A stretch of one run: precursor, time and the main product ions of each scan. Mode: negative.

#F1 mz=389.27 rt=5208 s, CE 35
```
1. {343.39, 0.04}
2. {371.36, 1.00}
3. {372.43, 0.11}
4. {373.50, 0.12}
```

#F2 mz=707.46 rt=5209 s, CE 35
```
1. {277.36, 0.52}
2. {279.33, 1.00}
3. {445.40, 0.11}
4. {447.36, 0.13}
5. {545.60, 0.20}
6. {589.21, 0.12}
7. {653.51, 0.15}
8. {660.02, 0.16}
9. {661.14, 0.14}
10. {688.87, 0.20}
```

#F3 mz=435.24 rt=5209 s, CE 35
```
1. {201.14, 0.22}
2. {280.17, 0.21}
3. {335.26, 0.18}
4. {367.10, 0.22}
5. {390.71, 0.31}
6. {391.75, 0.41}
7. {407.33, 0.24}
8. {416.76, 0.38}
9. {417.47, 1.00}
10. {419.11, 0.20}
```

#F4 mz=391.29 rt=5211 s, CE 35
```
1. {327.38, 0.26}
2. {337.27, 0.03}
3. {345.23, 1.00}
4. {347.35, 0.06}
5. {348.76, 0.02}
6. {355.56, 0.03}
7. {373.28, 0.68}
8. {374.52, 0.10}
9. {382.98, 0.03}
```

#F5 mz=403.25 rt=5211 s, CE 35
```
1. {193.12, 0.05}
2. {243.04, 0.06}
3. {289.30, 0.13}
4. {339.33, 0.69}
5. {344.16, 0.07}
6. {357.11, 0.76}
7. {359.47, 0.12}
8. {367.34, 0.15}
9. {385.30, 1.00}
10. {387.35, 0.50}
```

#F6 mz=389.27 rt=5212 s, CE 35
```
1. {213.18, 0.04}
2. {343.27, 0.06}
3. {353.50, 0.03}
4. {371.34, 1.00}
5. {372.32, 0.17}
6. {373.48, 0.18}
```

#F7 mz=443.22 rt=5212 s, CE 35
```
1. {335.08, 0.15}
2. {353.42, 0.17}
3. {355.38, 0.25}
4. {387.32, 1.00}
5. {389.48, 0.19}
6. {407.29, 0.22}
7. {422.75, 0.23}
8. {425.24, 0.50}
9. {425.91, 0.16}
10. {433.29, 0.10}
```

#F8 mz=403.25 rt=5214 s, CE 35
```
1. {317.23, 0.12}
2. {319.10, 0.10}
3. {321.54, 0.16}
4. {339.43, 0.81}
5. {357.18, 0.79}
6. {360.35, 0.09}
7. {371.19, 0.09}
8. {385.14, 1.00}
9. {385.96, 0.12}
10. {387.39, 0.47}
```

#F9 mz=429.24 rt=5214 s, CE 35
```
1. {339.27, 1.00}
2. {341.29, 0.95}
3. {343.31, 0.32}
4. {355.22, 0.25}
5. {357.31, 0.31}
6. {385.08, 0.37}
7. {409.11, 0.62}
8. {411.39, 0.57}
9. {412.10, 0.30}
10. {413.21, 0.38}
```

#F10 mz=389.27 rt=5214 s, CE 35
```
1. {343.44, 0.06}
2. {353.39, 0.02}
3. {371.34, 1.00}
4. {372.42, 0.16}
5. {373.42, 0.07}
```

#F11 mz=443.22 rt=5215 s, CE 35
```
1. {277.35, 0.14}
2. {335.34, 0.12}
3. {353.36, 0.09}
4. {371.04, 0.14}
5. {381.44, 0.09}
6. {387.40, 1.00}
7. {389.57, 0.26}
8. {415.33, 0.15}
9. {424.88, 0.28}
10. {425.54, 0.10}
```

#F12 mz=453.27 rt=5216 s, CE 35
```
1. {407.32, 1.00}
2. {435.12, 0.06}
```

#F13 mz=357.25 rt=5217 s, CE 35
```
1. {201.14, 0.04}
2. {229.14, 0.04}
3. {271.20, 0.04}
4. {285.32, 0.06}
5. {299.39, 0.05}
6. {313.16, 0.03}
7. {315.26, 0.03}
8. {323.37, 0.07}
9. {339.24, 1.00}
10. {341.36, 0.10}
```

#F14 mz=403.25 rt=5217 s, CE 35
```
1. {319.06, 0.11}
2. {331.64, 0.05}
3. {335.07, 0.05}
4. {339.29, 0.33}
5. {357.17, 0.30}
6. {359.41, 0.20}
7. {367.45, 0.08}
8. {385.16, 1.00}
9. {385.77, 0.13}
10. {387.41, 0.34}
```

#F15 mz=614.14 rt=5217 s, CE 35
```
1. {255.88, 0.21}
2. {283.96, 0.21}
3. {414.58, 0.30}
4. {516.06, 0.61}
5. {544.44, 0.22}
6. {560.17, 0.30}
7. {575.75, 0.37}
8. {578.37, 0.44}
9. {595.62, 1.00}
10. {605.62, 0.31}
```

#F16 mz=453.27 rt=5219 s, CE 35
```
1. {407.41, 1.00}
2. {434.87, 0.06}
3. {435.54, 0.02}
```

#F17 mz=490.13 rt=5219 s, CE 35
```
1. {443.22, 0.03}
2. {444.31, 0.02}
3. {454.27, 1.00}
4. {471.75, 0.02}
5. {472.40, 0.02}
```

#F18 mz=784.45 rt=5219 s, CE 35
```
1. {439.35, 0.02}
2. {454.23, 1.00}
3. {455.29, 0.34}
4. {748.69, 0.08}
5. {749.57, 0.14}
```

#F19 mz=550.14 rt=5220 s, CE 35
```
1. {201.86, 0.15}
2. {219.83, 0.35}
3. {454.25, 1.00}
4. {478.45, 0.04}
5. {505.52, 0.05}
6. {512.21, 0.04}
7. {514.32, 0.28}
8. {531.50, 0.10}
9. {532.29, 0.05}
10. {535.22, 0.05}
```

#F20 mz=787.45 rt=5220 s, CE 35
```
1. {442.30, 0.09}
2. {454.53, 0.15}
3. {456.28, 1.00}
4. {457.26, 0.97}
5. {685.53, 0.08}
6. {741.43, 0.11}
7. {749.61, 0.20}
8. {751.70, 0.20}
9. {769.18, 0.09}
10. {769.91, 0.16}
```

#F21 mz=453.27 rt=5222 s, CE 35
```
1. {407.34, 1.00}
2. {435.03, 0.07}
```

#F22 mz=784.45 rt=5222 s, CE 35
```
1. {426.33, 0.03}
2. {440.22, 0.07}
3. {454.24, 1.00}
4. {455.37, 0.85}
5. {721.21, 0.03}
6. {748.52, 0.32}
7. {749.66, 0.42}
8. {752.90, 0.07}
9. {767.24, 0.19}
10. {768.79, 0.05}
```

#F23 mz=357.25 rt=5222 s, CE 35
```
1. {201.14, 0.06}
2. {215.07, 0.04}
3. {243.29, 0.04}
4. {271.22, 0.04}
5. {285.12, 0.07}
6. {297.26, 0.04}
7. {299.28, 0.06}
8. {323.26, 0.09}
9. {339.25, 1.00}
10. {341.34, 0.15}
```

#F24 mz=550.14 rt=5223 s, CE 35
```
1. {175.98, 0.07}
2. {201.79, 0.19}
3. {220.00, 0.50}
4. {454.34, 1.00}
5. {506.47, 0.10}
6. {512.39, 0.05}
7. {514.31, 0.43}
8. {532.02, 0.12}
9. {532.90, 0.14}
10. {535.36, 0.05}
```

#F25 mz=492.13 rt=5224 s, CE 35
```
1. {377.86, 0.02}
2. {435.09, 0.04}
3. {445.50, 0.10}
4. {454.25, 0.49}
5. {455.26, 0.33}
6. {456.32, 1.00}
7. {457.39, 0.02}
8. {473.77, 0.14}
9. {475.07, 0.05}
10. {477.29, 0.03}
```

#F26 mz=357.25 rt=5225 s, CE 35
```
1. {201.15, 0.05}
2. {215.21, 0.04}
3. {243.16, 0.04}
4. {271.12, 0.08}
5. {285.29, 0.06}
6. {297.20, 0.06}
7. {299.17, 0.04}
8. {323.30, 0.10}
9. {339.28, 1.00}
10. {341.44, 0.10}
```

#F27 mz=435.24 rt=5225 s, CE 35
```
1. {291.31, 0.11}
2. {293.09, 0.19}
3. {332.63, 0.26}
4. {350.87, 0.12}
5. {371.67, 0.14}
6. {389.04, 0.36}
7. {392.02, 0.17}
8. {399.10, 0.30}
9. {404.05, 0.11}
10. {417.34, 1.00}
```

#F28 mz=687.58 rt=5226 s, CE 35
```
1. {559.51, 0.09}
2. {560.26, 0.07}
3. {641.69, 1.00}
4. {642.50, 0.10}
5. {643.70, 0.07}
6. {664.15, 0.14}
7. {669.57, 0.38}
8. {670.39, 0.05}
9. {671.16, 0.11}
10. {671.77, 0.05}
```

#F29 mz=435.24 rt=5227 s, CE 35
```
1. {131.18, 0.17}
2. {321.38, 0.18}
3. {353.22, 0.46}
4. {366.78, 0.27}
5. {388.93, 0.55}
6. {391.30, 0.45}
7. {399.15, 0.81}
8. {399.83, 0.21}
9. {417.04, 0.41}
10. {417.75, 1.00}
```

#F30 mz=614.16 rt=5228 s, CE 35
```
1. {183.97, 0.49}
2. {482.86, 0.40}
3. {531.02, 0.42}
4. {545.88, 0.44}
5. {565.97, 0.39}
6. {568.24, 1.00}
7. {570.11, 0.42}
8. {594.61, 0.41}
9. {596.59, 0.40}
10. {597.90, 0.47}
```

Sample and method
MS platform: LTQ-FT (Thermo Fisher Scientific)
Sample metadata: blank or medium control
Dataset: LC-MS analysis of parsley
Accession: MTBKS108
